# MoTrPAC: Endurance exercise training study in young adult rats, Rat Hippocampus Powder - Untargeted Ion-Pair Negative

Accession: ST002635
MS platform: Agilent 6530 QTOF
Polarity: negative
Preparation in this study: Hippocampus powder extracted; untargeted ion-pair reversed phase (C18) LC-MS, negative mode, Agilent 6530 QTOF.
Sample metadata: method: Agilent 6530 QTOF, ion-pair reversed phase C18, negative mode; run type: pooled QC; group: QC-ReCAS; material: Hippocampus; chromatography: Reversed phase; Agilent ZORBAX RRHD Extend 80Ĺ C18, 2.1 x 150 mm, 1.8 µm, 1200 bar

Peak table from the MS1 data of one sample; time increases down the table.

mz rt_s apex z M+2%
588.979 427 8.7e2 - -
440.971 427 8.4e2 - -
132.924 428 1.7e3 - -
606.968 428 7.2e2 - -
506.006 428 6.6e2 - -
558.940 428 6.5e2 - -
589.979 428 6.4e2 - -
524.966 428 6.2e2 - -
572.986 428 5.9e2 - -
119.947 430 1.5e3 - -
841.979 430 9.9e2 - -
482.980 430 9.3e2 - -
730.087 430 9.1e2 - -
141.017 430 8.9e2 - -
131.944 430 8.3e2 - -
782.059 431 1.9e3 1 -
1015.637 431 1.8e3 - -
576.030 431 1.3e3 - -
805.034 431 1.2e3 - -
800.023 431 1.1e3 - -
834.115 431 9.7e2 - -
924.072 431 9.3e2 - -
882.025 431 8.9e2 - -
829.082 431 7.6e2 - -
963.155 431 7.2e2 - -
892.121 431 6.8e2 - -
886.998 431 6.4e2 - -
962.031 431 6.3e2 - -
880.026 431 6.0e2 - -
802.027 432 2.3e3 1 -
698.080 432 1.5e3 1 69
842.073 432 1.3e3 - -
954.613 432 1.2e3 2 -
826.108 432 1.2e3 - -
820.089 432 1.2e3 - -
766.086 432 1.1e3 - -
985.137 432 9.5e2 - -
99.926 432 9.1e2 - -
178.018 432 8.7e2 - -
468.128 432 7.8e2 - -
923.979 432 7.8e2 - -
117.928 432 7.5e2 - -
982.006 432 7.3e2 - -
848.088 432 5.9e2 - -
467.026 432 5.6e2 - -
808.043 433 1.2e3 - -
651.134 433 1.1e3 - -
1038.930 433 8.1e2 - -
902.093 433 7.9e2 - -
742.019 433 6.1e2 - -
816.033 433 5.8e2 - -
1062.016 434 8.2e2 - -
740.941 434 6.2e2 - -
804.035 435 9.7e2 - -
677.976 435 5.6e2 - -
722.954 436 1.0e3 - -
985.153 437 2.3e3 1 -
1029.116 437 7.9e2 - -
638.972 438 9.4e2 - -
465.984 438 5.8e2 - -
508.033 438 5.5e2 - -
828.966 439 7.2e2 - -
557.974 440 6.7e2 - -
100.934 441 1.5e3 - -
469.028 441 1.5e3 - -
664.968 441 8.3e2 - -
624.941 441 7.5e2 - -
670.973 441 6.2e2 - -
541.971 441 5.5e2 - -
598.958 442 1.6e3 - -
618.915 442 6.6e2 - -
622.973 443 1.5e3 - -
539.001 443 9.2e2 - -
387.027 443 9.0e2 - -
720.975 443 8.3e2 - -
780.951 443 6.7e2 - -
511.017 444 1.9e3 - -
680.962 444 1.5e3 1 55
562.987 444 1.2e3 - -
1052.947 444 9.8e2 - -
429.009 444 5.8e2 - -
758.923 444 5.7e2 - -
710.994 445 1.4e3 - -
556.969 445 1.2e3 - -
608.971 445 1.1e3 - -
234.976 445 1.1e3 - -
722.947 445 9.6e2 - -
589.979 445 8.8e2 - -
299.006 445 7.9e2 - -
588.979 445 7.4e2 - -
752.989 445 6.4e2 - -
456.994 445 6.4e2 - -
582.966 445 6.2e2 - -
429.014 445 6.0e2 - -
440.971 446 1.0e3 - -
593.020 446 9.3e2 - -
744.984 446 7.3e2 - -
498.985 447 2.4e3 - -
580.987 447 1.9e3 - -
600.962 447 1.1e3 - -
642.946 447 9.9e2 - -
143.992 447 9.2e2 - -
482.984 447 8.1e2 - -
368.154 447 5.7e2 - -
633.035 447 5.6e2 - -
187.981 449 1.6e3 - -
507.002 449 1.1e3 - -
507.032 449 6.2e2 - -
466.988 450 1.3e3 - -
431.016 450 1.1e3 - -
524.974 450 9.0e2 - -
550.986 450 8.4e2 - -
560.947 450 8.0e2 - -
475.000 450 7.3e2 - -
568.961 450 6.8e2 - -
630.989 451 1.7e3 - -
103.004 451 1.7e3 - -
548.994 451 1.7e3 - -
1024.008 451 7.6e2 - -
128.950 451 7.0e2 - -
780.967 451 5.7e2 - -
606.975 452 1.1e3 - -
513.016 452 1.1e3 - -
654.990 452 9.4e2 - -
497.001 452 8.7e2 - -
576.936 452 7.8e2 - -
663.987 452 5.8e2 - -
548.987 453 1.0e3 - -
616.972 453 8.7e2 - -
538.997 453 7.4e2 - -
579.005 453 6.7e2 - -
708.943 453 6.3e2 - -
381.009 454 8.1e2 - -
526.969 454 7.8e2 - -
350.109 454 5.7e2 - -
214.181 455 1.3e3 - -
555.003 455 6.9e2 - -
730.973 455 6.2e2 - -
463.013 456 2.0e3 - -
59.015 456 1.3e3 - -
664.969 456 1.0e3 - -
460.192 456 1.0e3 - -
119.948 456 9.7e2 - -
672.985 456 8.3e2 - -
390.142 456 8.0e2 - -
804.953 456 8.0e2 - -
644.988 456 7.9e2 - -
476.139 456 7.7e2 - -
600.952 457 9.8e2 - -
724.951 457 7.8e2 - -
490.985 457 7.2e2 - -
424.998 457 6.7e2 - -
387.024 457 5.7e2 - -
631.028 458 1.0e3 - -
554.151 458 9.0e2 - -
670.983 458 8.5e2 - -
542.190 458 7.4e2 - -
518.953 458 6.5e2 - -
506.004 458 6.3e2 - -
490.156 458 5.8e2 - -
454.175 459 1.5e3 1 -
143.992 459 1.2e3 - -
296.184 459 8.4e2 - -
704.983 459 8.1e2 - -
581.988 459 6.5e2 - -
464.987 459 6.4e2 - -
642.954 459 5.9e2 - -
133.924 459 5.8e2 - -
480.985 460 1.6e3 - -
686.974 460 1.0e3 - -
572.987 460 9.6e2 - -
792.986 460 8.8e2 - -
549.022 460 8.3e2 - -
542.196 460 7.7e2 - -
636.151 460 7.3e2 - -
752.983 460 6.7e2 - -
674.957 460 5.6e2 - -
669.006 461 1.8e3 - -
622.976 461 1.7e3 - -
546.988 461 1.5e3 - -
593.020 461 1.5e3 - -
710.991 461 1.4e3 - -
516.956 461 1.3e3 - -
589.978 461 1.2e3 - -
618.179 461 9.2e2 - -
482.983 461 8.3e2 - -
671.978 461 7.7e2 - -
616.951 461 5.6e2 - -
425.030 461 5.6e2 - -
115.921 462 1.6e3 - -
536.177 462 1.4e3 - -
660.167 462 1.2e3 - -
372.170 462 1.1e3 - -
662.987 462 1.1e3 - -
545.014 462 1.1e3 - -
646.961 462 8.7e2 - -
539.151 462 7.9e2 - -
467.020 462 7.8e2 - -
675.019 462 7.1e2 - -
631.965 462 6.9e2 - -
